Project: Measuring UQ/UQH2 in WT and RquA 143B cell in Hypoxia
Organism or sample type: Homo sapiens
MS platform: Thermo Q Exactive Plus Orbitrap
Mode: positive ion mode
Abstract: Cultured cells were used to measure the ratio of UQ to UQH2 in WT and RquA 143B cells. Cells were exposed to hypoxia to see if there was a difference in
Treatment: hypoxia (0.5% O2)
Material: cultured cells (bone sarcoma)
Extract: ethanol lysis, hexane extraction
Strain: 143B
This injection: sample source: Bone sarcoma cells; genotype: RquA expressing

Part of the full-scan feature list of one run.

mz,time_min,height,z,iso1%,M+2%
818.589,3.11,1.0e5,-,-,-
789.506,3.11,5.5e4,-,-,-
897.712,3.11,3.6e4,-,-,-
849.668,3.11,5.8e4,-,-,-
714.677,3.11,9.0e4,1,43,-
741.558,3.11,4.7e4,-,-,-
713.626,3.11,5.7e4,-,-,-
890.666,3.12,3.9e4,-,-,-
706.745,3.12,4.2e4,-,-,-
882.601,3.12,3.4e4,-,-,-
872.706,3.12,3.8e4,-,-,-
835.607,3.13,7.0e4,-,-,-
777.564,3.14,9.5e4,-,-,-
765.601,3.14,4.6e4,-,-,-
761.480,3.14,8.8e4,-,-,-
819.599,3.14,6.4e4,-,-,-
894.691,3.14,4.5e4,-,-,-
847.641,3.14,4.1e4,-,-,-
829.686,3.14,6.9e4,-,-,-
686.558,3.14,4.4e4,-,-,-
843.715,3.15,4.6e4,-,-,-
805.546,3.15,6.9e4,-,-,-
830.566,3.15,4.6e4,-,-,-
613.618,3.15,7.7e4,-,-,-
817.720,3.16,1.7e5,-,-,-
788.497,3.16,6.6e4,1,78,-
717.567,3.16,5.9e4,-,-,-
604.615,3.16,4.0e4,-,-,-
906.598,3.16,3.5e4,-,-,-
846.636,3.16,5.2e4,-,-,-
732.456,3.16,9.3e4,-,-,-
738.537,3.16,3.9e4,-,-,-
801.670,3.17,1.3e5,-,-,-
869.687,3.17,3.8e4,-,-,-
859.589,3.17,3.7e4,-,-,-
835.639,3.17,6.0e4,-,-,-
786.368,3.17,7.2e4,-,-,-
841.723,3.18,7.5e4,-,-,-
777.540,3.19,1.1e5,-,-,-
830.563,3.19,5.7e4,-,-,-
786.368,3.19,6.9e4,-,-,-
835.649,3.19,6.0e4,-,-,-
868.677,3.20,5.2e4,-,-,-
645.548,3.20,4.1e4,-,-,-
761.367,3.20,4.2e4,-,-,-
601.520,3.20,7.7e4,-,-,-
647.457,3.20,9.1e4,1,45,-
680.482,3.20,4.6e4,-,-,-
859.593,3.21,3.9e4,-,-,-
777.541,3.21,1.2e5,-,-,-
905.593,3.21,5.0e4,1,67,-
698.558,3.21,3.5e4,-,-,-
888.558,3.21,5.4e4,-,-,-
615.628,3.21,9.5e4,1,53,-
830.552,3.21,7.8e4,-,-,-
860.518,3.21,4.2e4,-,-,-
804.682,3.21,3.8e4,-,-,-
613.618,3.21,1.4e5,-,-,-
781.579,3.21,9.2e4,-,-,-
630.632,3.21,8.6e4,-,-,-
858.606,3.22,7.2e4,-,-,-
890.668,3.22,4.6e4,-,-,-
897.712,3.22,3.7e4,-,-,-
731.579,3.22,7.7e4,-,-,-
843.737,3.22,6.6e4,-,-,-
863.646,3.22,1.0e5,-,-,-
888.536,3.22,6.0e4,-,-,-
889.560,3.22,4.7e4,-,-,-
631.624,3.22,4.2e4,-,-,-
870.549,3.22,3.6e4,-,-,-
777.564,3.22,1.0e5,-,-,-
786.368,3.22,7.7e4,-,-,-
691.555,3.23,6.8e4,-,-,-
859.594,3.23,3.7e4,-,-,-
817.694,3.23,1.7e5,-,-,-
805.550,3.23,7.4e4,-,-,-
846.655,3.23,6.0e4,-,-,-
766.047,3.23,3.8e4,-,-,-
849.670,3.23,6.0e4,-,-,-
842.686,3.24,8.0e4,-,-,-
892.680,3.24,6.4e4,-,-,-
786.300,3.25,7.4e4,-,-,-
740.549,3.25,7.1e4,-,-,-
732.286,3.25,6.9e4,-,-,-
732.340,3.25,6.5e4,-,-,-
868.678,3.25,6.3e4,-,-,-
761.302,3.25,5.7e4,-,-,-
890.667,3.25,4.1e4,-,-,-
872.706,3.25,4.0e4,-,-,-
854.561,3.25,3.7e4,-,-,-
840.666,3.25,1.3e5,-,-,-
716.560,3.25,1.1e5,-,-,-
829.686,3.25,7.8e4,-,-,-
830.560,3.25,6.9e4,-,-,-
789.504,3.25,5.5e4,-,-,-
737.579,3.25,5.1e4,-,-,-
841.724,3.25,7.7e4,-,-,-
872.550,3.25,3.8e4,-,-,-
604.538,3.25,6.0e4,-,-,-
786.368,3.26,7.8e4,-,-,-
723.600,3.26,3.9e4,-,-,-
781.570,3.26,1.1e5,-,-,-
788.313,3.26,7.2e4,-,-,-
860.516,3.26,4.9e4,-,-,-
786.482,3.26,1.0e5,-,-,-
842.694,3.26,9.0e4,-,-,-
707.444,3.26,6.3e4,-,-,-
710.552,3.26,4.5e4,-,-,-
844.537,3.26,4.3e4,-,-,-
731.581,3.26,8.1e4,-,-,-
804.681,3.26,3.8e4,-,-,-
846.656,3.26,6.7e4,-,-,-
835.641,3.27,7.7e4,-,-,-
846.642,3.27,5.8e4,1,67,-
777.661,3.27,4.9e4,-,-,-
777.562,3.27,1.1e5,-,-,-
876.554,3.27,4.7e4,-,-,-
737.580,3.27,4.5e4,-,-,-
807.086,3.27,3.5e4,-,-,-
732.826,3.27,5.4e4,-,-,-
859.596,3.27,4.2e4,-,-,-
886.529,3.27,4.1e4,-,-,-
804.544,3.28,1.2e5,-,-,-
777.541,3.28,1.1e5,-,-,-
678.541,3.28,9.0e4,-,-,-
819.606,3.28,6.0e4,-,-,-
888.553,3.28,6.6e4,-,-,-
760.220,3.28,4.8e4,-,-,-
788.313,3.28,7.1e4,-,-,-
789.504,3.28,5.0e4,-,-,-
760.469,3.28,1.7e5,-,-,-
818.589,3.28,1.1e5,-,-,-
831.567,3.28,4.7e4,-,-,-
732.446,3.29,9.8e4,-,-,-
827.691,3.29,9.0e4,-,-,-
902.564,3.29,4.4e4,-,-,-
843.716,3.29,5.6e4,-,-,-
761.303,3.29,4.7e4,-,-,-
890.667,3.29,4.4e4,-,-,-
786.368,3.29,7.8e4,-,-,-
906.598,3.29,4.5e4,-,-,-
892.675,3.29,4.0e4,-,-,-
780.062,3.29,3.5e4,-,-,-
760.359,3.30,1.0e5,-,-,-
738.533,3.30,3.5e4,-,-,-
849.669,3.30,5.8e4,-,-,-
732.826,3.30,5.5e4,-,-,-
765.604,3.30,5.1e4,-,-,-
860.517,3.30,4.5e4,-,-,-
854.563,3.30,3.9e4,-,-,-
706.745,3.31,4.1e4,-,-,-
842.687,3.31,8.3e4,-,-,-
805.547,3.31,6.8e4,-,-,-
905.597,3.31,5.1e4,-,-,-
835.640,3.31,6.8e4,-,-,-
846.655,3.31,6.2e4,-,-,-
679.544,3.31,4.6e4,-,-,-
737.581,3.31,4.5e4,-,-,-
882.601,3.31,3.8e4,-,-,-
777.539,3.31,1.1e5,-,-,-
876.552,3.32,4.2e4,-,-,-
760.356,3.32,6.6e4,-,-,-
849.656,3.32,5.1e4,-,-,-
761.301,3.32,4.7e4,-,-,-
842.701,3.32,7.2e4,-,-,-
777.660,3.32,4.4e4,-,-,-
843.716,3.32,4.4e4,-,-,-
889.550,3.32,3.4e4,-,-,-
804.545,3.33,9.6e4,-,-,-
630.622,3.33,8.2e4,-,-,-
654.329,3.33,1.7e5,1,48,-
890.682,3.33,4.5e4,-,-,-
760.875,3.33,7.8e4,-,-,-
647.455,3.34,1.1e5,1,42,-
664.451,3.34,9.9e4,1,30,-
638.305,3.34,6.7e4,-,-,-
760.809,3.34,4.8e4,-,-,-
680.481,3.34,4.0e4,-,-,-
637.306,3.35,1.7e5,-,-,-
863.645,3.36,9.2e4,-,-,-
760.359,3.36,8.4e4,-,-,-
786.482,3.36,7.7e4,-,-,-
761.479,3.36,6.9e4,-,-,-
604.531,3.36,5.6e4,-,-,-
707.443,3.36,4.5e4,-,-,-
817.718,3.36,1.5e5,-,-,-
788.496,3.36,6.3e4,1,69,-
841.700,3.37,6.9e4,-,-,-
788.312,3.37,6.2e4,-,-,-
786.299,3.37,5.7e4,-,-,-
818.722,3.37,3.6e4,-,-,-
906.593,3.38,3.9e4,-,-,-
849.657,3.38,5.4e4,-,-,-
863.655,3.38,7.3e4,-,-,-
835.641,3.38,7.0e4,-,-,-
604.534,3.38,5.5e4,-,-,-
846.640,3.38,4.9e4,-,-,-
819.608,3.40,4.3e4,-,-,-
818.720,3.40,4.5e4,-,-,-
829.692,3.40,5.9e4,-,-,-
